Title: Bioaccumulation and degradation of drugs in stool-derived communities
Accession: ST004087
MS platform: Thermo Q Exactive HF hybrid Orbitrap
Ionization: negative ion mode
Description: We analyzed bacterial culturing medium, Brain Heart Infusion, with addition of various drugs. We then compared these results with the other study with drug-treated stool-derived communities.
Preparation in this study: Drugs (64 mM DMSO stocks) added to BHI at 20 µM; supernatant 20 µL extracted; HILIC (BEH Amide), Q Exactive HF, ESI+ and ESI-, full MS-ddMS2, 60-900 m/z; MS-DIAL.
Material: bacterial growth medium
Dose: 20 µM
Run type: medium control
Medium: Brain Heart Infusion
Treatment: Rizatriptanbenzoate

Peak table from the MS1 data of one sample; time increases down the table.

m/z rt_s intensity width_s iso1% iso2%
189.051 178 4.9e5 3 - -
331.126 178 4.4e5 2 - -
423.163 178 4.3e5 4 - -
460.242 178 3.6e5 3 - -
516.280 178 3.3e5 2 - -
340.163 178 3.0e5 2 - -
276.084 178 3.0e5 4 - -
296.136 178 2.7e5 2 - -
248.089 178 2.6e5 2 - -
388.220 178 2.6e5 2 - -
517.263 178 1.7e5 2 - -
349.136 178 1.5e5 2 - -
245.023 178 1.4e5 2 - -
611.043 178 1.3e5 2 - -
439.194 178 1.3e5 2 - -
260.089 178 1.4e6 5 11 -
116.928 178 9.1e5 12 - -
460.224 178 6.8e5 2 - -
337.125 178 5.5e5 3 - -
320.110 178 5.3e5 3 - -
115.920 178 5.2e5 10 - -
245.089 178 4.6e5 2 - -
361.137 178 3.7e5 3 - -
382.174 178 3.6e5 2 - -
814.794 178 3.0e5 2 - -
318.094 178 2.7e5 2 - -
357.104 178 2.7e5 2 - -
326.147 178 2.7e5 2 - -
485.201 178 2.6e5 2 - -
390.116 178 2.5e5 2 - -
395.131 178 2.5e5 2 - -
444.174 178 1.9e5 3 - -
479.200 178 1.6e5 2 - -
418.158 178 1.5e5 3 - -
403.147 178 1.5e5 3 - -
845.274 178 1.5e5 1 - -
217.132 178 1.4e5 2 - -
94.994 178 1.4e5 3 - -
283.105 179 1.3e6 2 - -
294.083 179 1.2e6 3 12 -
348.105 179 8.3e5 3 - -
497.102 179 4.7e5 2 - -
365.120 179 3.5e5 3 - -
306.094 179 2.0e5 2 - -
293.049 179 1.4e5 6 - -
377.131 179 1.3e5 3 - -
282.121 179 1.2e6 3 10 -
491.164 179 1.2e6 3 19 -
245.125 179 9.8e5 2 11 24
229.046 179 4.2e5 3 - -
519.158 179 3.7e5 2 - -
462.185 179 3.1e5 3 - -
316.115 179 3.0e5 3 - -
191.011 179 2.9e5 6 - -
317.110 179 2.8e5 4 - -
242.078 179 2.8e5 2 - -
312.131 179 1.9e5 3 - -
520.750 179 1.5e5 2 89 -
417.103 179 1.4e5 2 - -
274.152 180 6.7e5 2 - -
345.178 180 4.7e5 3 - -
224.068 180 3.3e5 3 - -
532.238 180 3.3e5 2 - -
490.179 180 2.3e5 2 - -
660.809 180 2.2e5 3 81 -
540.172 180 1.7e5 2 - -
201.051 180 5.7e5 3 - -
317.147 180 4.2e5 3 13 -
374.132 180 3.7e5 3 16 -
87.008 180 3.7e5 9 - -
404.142 180 3.6e5 3 - -
521.739 180 3.3e5 3 35 -
217.119 180 3.0e5 6 - -
304.526 180 2.3e5 3 - -
704.239 180 1.9e5 2 - -
386.278 180 1.8e5 4 - -
681.178 180 1.8e5 3 - -
414.284 180 1.7e5 3 - -
336.042 180 1.7e5 2 - -
487.252 180 1.5e5 5 - -
259.023 180 1.4e5 2 - -
302.147 181 7.3e5 2 12 12
230.126 181 6.6e5 3 8 -
268.105 181 4.1e5 3 - -
361.045 181 2.3e5 2 - -
610.060 181 1.8e5 2 - -
224.023 181 1.5e5 3 - -
190.972 181 7.9e5 4 7 -
335.157 181 6.3e5 3 19 -
269.089 181 6.2e5 3 15 -
303.168 181 2.7e5 3 - -
652.343 181 2.4e5 3 42 -
161.093 181 2.1e5 3 - -
359.169 181 1.5e5 3 - -
301.163 182 6.7e5 2 11 -
260.137 182 6.1e5 2 10 -
324.529 182 5.2e5 2 25 -
273.157 182 5.2e5 3 10 -
191.065 182 4.1e5 4 - -
203.103 182 4.0e5 3 - -
